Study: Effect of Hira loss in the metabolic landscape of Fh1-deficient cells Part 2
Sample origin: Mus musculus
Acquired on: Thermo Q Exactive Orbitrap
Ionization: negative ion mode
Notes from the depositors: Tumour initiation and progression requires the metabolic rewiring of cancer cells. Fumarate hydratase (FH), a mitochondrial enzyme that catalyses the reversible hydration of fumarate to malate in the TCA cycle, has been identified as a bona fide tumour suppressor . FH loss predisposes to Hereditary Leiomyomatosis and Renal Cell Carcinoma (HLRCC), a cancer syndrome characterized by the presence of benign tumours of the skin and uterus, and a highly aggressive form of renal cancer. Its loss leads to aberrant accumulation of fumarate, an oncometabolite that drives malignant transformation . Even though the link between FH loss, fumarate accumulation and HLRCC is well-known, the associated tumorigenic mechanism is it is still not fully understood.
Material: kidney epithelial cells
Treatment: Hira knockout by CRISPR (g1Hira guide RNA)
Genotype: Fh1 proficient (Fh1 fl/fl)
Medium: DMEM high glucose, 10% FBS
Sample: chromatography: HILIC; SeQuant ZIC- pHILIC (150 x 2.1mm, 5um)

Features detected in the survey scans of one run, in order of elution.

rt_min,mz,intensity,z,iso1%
11.36,337.079,2.0e5,-,-
11.36,520.145,1.4e5,-,-
11.36,343.091,1.3e5,-,-
11.36,703.211,9.8e4,-,-
11.36,423.031,9.7e4,-,-
11.36,159.030,8.7e4,-,-
11.36,221.067,8.7e4,-,-
11.36,196.073,8.6e4,-,-
11.39,341.109,8.1e5,1,14
11.39,101.024,5.0e5,-,-
11.39,194.082,9.2e4,-,-
11.39,264.161,8.1e4,-,-
11.41,243.099,8.7e5,1,12
11.41,524.175,2.4e5,1,26
11.41,707.242,1.6e5,1,35
11.41,475.150,9.3e4,-,-
11.41,296.038,9.0e4,-,-
11.41,111.045,7.4e4,-,-
11.43,334.126,2.4e5,-,-
11.43,449.108,2.1e5,-,-
11.43,283.105,1.3e5,-,-
11.43,576.213,1.0e5,-,-
11.43,570.174,8.8e4,-,-
11.43,831.260,7.3e4,-,-
11.45,546.158,7.5e4,-,-
11.45,694.191,7.1e4,-,-
11.45,83.014,6.6e4,-,-
11.47,217.083,5.6e5,1,11
11.47,241.145,1.2e5,-,-
11.47,72.009,7.4e4,-,-
11.49,73.030,6.4e5,-,-
11.49,329.124,1.8e5,1,22
11.49,511.125,1.6e5,-,-
11.49,180.952,1.0e5,-,-
11.49,243.049,9.6e4,-,-
11.49,219.167,9.4e4,-,-
11.49,426.163,8.7e4,-,-
11.51,247.094,6.5e5,1,11
11.51,173.009,1.2e5,-,-
11.51,404.105,1.0e5,-,-
